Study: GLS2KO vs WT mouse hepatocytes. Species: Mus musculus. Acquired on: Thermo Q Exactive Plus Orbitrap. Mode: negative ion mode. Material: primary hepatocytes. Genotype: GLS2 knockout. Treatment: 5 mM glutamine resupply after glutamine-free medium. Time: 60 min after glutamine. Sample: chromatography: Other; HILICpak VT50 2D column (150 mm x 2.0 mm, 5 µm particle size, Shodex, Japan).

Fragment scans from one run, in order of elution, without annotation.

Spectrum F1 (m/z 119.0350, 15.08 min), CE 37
119.036	999
92.026	219
72.993	405

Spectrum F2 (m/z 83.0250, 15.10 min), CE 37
83.025	999
77.734	16
72.491	29

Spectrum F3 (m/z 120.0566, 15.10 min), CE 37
120.057	999
105.033	51

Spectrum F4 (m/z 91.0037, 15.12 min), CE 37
65.491	765
56.274	685
50.003	999

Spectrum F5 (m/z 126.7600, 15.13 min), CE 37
127.051	6
126.905	999

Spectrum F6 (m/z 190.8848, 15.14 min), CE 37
190.885	999
182.762	23
174.890	268
114.831	21
61.204	23
60.702	22

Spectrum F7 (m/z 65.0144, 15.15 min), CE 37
65.014	999
62.017	6

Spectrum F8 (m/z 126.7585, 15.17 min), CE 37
126.905	999

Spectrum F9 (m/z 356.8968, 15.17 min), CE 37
339.072	21
208.404	23
182.111	22
179.615	21
156.340	22
126.905	999
72.714	34
66.139	22
55.496	22

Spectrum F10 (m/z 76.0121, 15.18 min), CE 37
76.012	999
72.320	147
69.617	82

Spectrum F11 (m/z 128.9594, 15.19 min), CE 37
112.935	937
110.659	901
91.702	830
91.142	922
83.842	881
63.861	954
55.142	850
54.786	901
53.959	999

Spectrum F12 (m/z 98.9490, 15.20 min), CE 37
98.949	999
82.954	39

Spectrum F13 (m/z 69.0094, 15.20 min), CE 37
69.009	999
56.806	41

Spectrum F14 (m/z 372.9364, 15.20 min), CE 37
150.415	10
126.905	999
72.613	11

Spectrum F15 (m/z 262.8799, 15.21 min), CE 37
194.893	306
173.436	63
126.905	999
101.437	71
63.244	88
53.958	76
51.120	71

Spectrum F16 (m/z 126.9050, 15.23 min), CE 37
127.049	6
126.905	999

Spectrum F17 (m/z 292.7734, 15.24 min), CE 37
292.774	250
126.905	999
59.080	17
59.060	16

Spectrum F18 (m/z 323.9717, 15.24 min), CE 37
251.950	60
204.799	26
196.060	26
165.890	48
126.905	999

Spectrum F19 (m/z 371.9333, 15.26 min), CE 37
126.905	999

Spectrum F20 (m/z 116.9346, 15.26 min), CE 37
116.935	999
90.010	223
73.030	633
65.014	70

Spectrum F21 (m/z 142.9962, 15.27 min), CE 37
140.398	85
85.461	96
75.009	999
72.775	95
54.715	72

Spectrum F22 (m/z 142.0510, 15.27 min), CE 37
112.973	959
62.033	999

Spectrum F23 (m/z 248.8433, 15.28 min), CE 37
248.844	165
126.905	109
112.986	46
98.949	999

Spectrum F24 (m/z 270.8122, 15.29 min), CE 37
270.812	29
126.905	999

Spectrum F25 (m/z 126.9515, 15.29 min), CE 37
127.051	6
126.905	999

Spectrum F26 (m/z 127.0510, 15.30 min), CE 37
126.905	999

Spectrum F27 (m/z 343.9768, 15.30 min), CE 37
126.904	71
98.949	999
69.623	55

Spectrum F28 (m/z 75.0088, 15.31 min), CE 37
75.009	999
72.993	59

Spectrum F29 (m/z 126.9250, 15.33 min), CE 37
126.905	999

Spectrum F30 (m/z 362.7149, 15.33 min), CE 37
362.715	961
348.472	59
225.051	45
176.339	52
164.442	51
161.782	44
126.905	999
125.413	54
121.372	50
112.480	47
69.182	45
61.457	43
55.483	46
55.367	44

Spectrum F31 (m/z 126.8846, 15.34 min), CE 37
127.051	7
126.905	999

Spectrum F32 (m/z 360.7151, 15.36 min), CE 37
360.715	933
229.360	62
176.012	65
126.905	999
124.250	77
72.431	59
65.696	68
60.607	58

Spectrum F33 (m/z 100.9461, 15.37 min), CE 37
100.946	999
84.951	40

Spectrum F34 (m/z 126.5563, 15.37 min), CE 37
127.048	7
126.905	999

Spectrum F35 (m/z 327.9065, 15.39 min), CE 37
126.905	999

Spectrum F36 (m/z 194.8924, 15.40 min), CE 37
194.892	40
126.905	999

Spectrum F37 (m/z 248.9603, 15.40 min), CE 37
126.905	102
112.986	60
98.949	999

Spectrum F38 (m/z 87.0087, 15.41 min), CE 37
79.449	794
73.040	999
68.401	841
56.994	895
50.385	872

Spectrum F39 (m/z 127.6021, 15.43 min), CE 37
103.116	544
89.411	630
72.370	999
61.531	610

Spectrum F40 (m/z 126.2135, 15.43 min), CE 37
126.211	999
115.315	196
89.417	199
71.318	726
64.031	157
61.559	165

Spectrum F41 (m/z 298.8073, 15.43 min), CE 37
163.007	256
162.096	299
161.822	246
126.906	999

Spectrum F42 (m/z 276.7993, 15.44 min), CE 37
276.800	788
126.905	999

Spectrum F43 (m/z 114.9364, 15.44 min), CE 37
114.936	999
97.971	21
86.584	20
78.408	23
72.577	27
69.347	19
58.379	20

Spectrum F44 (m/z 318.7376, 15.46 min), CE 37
318.738	999
219.509	46
126.905	205
105.378	45
91.962	42
72.360	51
68.479	42
66.350	45
58.692	42

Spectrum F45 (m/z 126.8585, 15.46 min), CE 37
126.905	999

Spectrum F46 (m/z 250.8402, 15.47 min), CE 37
250.841	177
126.905	86
100.946	999
89.893	12
79.897	10
55.064	10

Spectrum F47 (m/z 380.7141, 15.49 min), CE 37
380.714	114
126.905	999

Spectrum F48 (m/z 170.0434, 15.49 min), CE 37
120.345	34
102.056	999
96.421	39
71.259	232

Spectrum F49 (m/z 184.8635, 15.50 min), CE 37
184.864	370
126.905	999
52.059	27

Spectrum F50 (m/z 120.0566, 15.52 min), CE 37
120.057	999
101.298	64
86.530	73
83.166	69
82.772	59
72.621	104
66.548	62
62.137	59

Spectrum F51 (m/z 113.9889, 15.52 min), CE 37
100.184	998
99.536	804
63.601	918
61.586	920
60.933	999
60.143	799
59.723	992
54.186	770
50.687	781

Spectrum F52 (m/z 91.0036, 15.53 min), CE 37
86.493	239
71.701	999
59.626	238
54.301	216
54.050	243

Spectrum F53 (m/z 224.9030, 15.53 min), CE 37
224.904	20
126.905	999
119.955	13
91.869	12

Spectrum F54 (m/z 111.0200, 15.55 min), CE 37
111.020	999
106.137	287
99.448	252
58.294	242
52.899	231

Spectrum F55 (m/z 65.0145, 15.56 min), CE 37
65.067	6
65.014	999
64.007	56

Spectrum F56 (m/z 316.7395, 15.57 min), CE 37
316.739	999
269.774	15
264.880	17
171.801	16
126.905	355
113.897	15
112.986	180
57.046	15

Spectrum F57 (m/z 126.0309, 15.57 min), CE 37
126.031	999
87.254	171
72.360	337
55.030	210

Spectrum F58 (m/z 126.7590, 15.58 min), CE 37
126.905	999

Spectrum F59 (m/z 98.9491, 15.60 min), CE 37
98.949	999
82.954	44

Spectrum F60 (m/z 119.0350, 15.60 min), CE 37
119.036	999
92.026	134
75.008	127
62.981	133
51.022	106

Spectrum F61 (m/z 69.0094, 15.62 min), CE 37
69.009	999
55.542	28

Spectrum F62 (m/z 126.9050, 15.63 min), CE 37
126.905	999

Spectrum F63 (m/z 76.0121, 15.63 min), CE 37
76.012	999

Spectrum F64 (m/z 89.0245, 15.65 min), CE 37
89.024	999
72.076	177

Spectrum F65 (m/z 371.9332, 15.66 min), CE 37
126.905	999

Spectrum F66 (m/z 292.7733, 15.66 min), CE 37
292.773	317
188.113	17
126.905	999
84.078	15

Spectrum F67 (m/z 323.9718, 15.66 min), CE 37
251.950	54
202.847	25
165.890	26
126.905	999
62.050	24

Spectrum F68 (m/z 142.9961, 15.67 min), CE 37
110.152	78
75.009	999
72.738	98
58.532	69
54.602	72
52.483	74

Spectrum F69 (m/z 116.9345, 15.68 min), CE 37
116.935	999
90.010	93
73.030	435
59.063	52

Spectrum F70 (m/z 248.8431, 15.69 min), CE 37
248.843	211
126.905	94
112.986	58
98.949	999

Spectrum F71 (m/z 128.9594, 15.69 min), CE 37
102.702	999
91.532	888
73.321	905
67.190	928
66.097	908

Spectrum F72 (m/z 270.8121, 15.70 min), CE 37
126.905	999
72.359	11

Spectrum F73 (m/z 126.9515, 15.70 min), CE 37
127.049	5
126.905	999

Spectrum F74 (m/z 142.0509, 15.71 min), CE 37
129.524	999
114.056	855
104.357	883
99.725	896
89.438	919
62.029	957

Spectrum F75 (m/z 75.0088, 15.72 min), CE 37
75.009	999
72.993	70

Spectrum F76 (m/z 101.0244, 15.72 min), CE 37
84.951	999

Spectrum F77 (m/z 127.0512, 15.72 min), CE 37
127.051	6
126.905	999

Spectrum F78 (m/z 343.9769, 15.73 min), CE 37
279.052	59
98.949	999
65.890	63

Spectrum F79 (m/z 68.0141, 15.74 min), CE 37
68.014	999
50.003	899

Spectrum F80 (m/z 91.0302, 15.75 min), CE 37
91.030	999
65.106	73
60.703	79
55.366	92
51.725	96

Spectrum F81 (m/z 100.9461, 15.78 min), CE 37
100.946	999
84.951	44

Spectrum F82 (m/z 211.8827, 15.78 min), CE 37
211.882	46
147.831	20
126.905	999
103.932	24

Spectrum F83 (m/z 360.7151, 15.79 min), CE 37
360.714	817
131.621	44
126.905	999
94.720	53
76.460	43
75.841	48
72.360	68
69.681	46
66.449	45
52.405	41

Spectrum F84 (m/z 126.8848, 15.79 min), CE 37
127.049	10
126.905	999

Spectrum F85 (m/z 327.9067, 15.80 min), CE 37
126.905	999

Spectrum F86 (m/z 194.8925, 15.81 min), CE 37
194.893	37
126.905	999

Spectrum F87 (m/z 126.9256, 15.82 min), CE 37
127.049	10
126.905	999

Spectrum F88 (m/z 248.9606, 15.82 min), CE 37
126.905	103
112.986	54
99.049	17
98.949	999

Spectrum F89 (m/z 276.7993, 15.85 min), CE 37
276.800	576
126.905	999

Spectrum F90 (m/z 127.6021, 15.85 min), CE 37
111.995	999
54.967	979

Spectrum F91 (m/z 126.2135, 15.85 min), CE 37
126.211	999
66.367	191
50.477	179
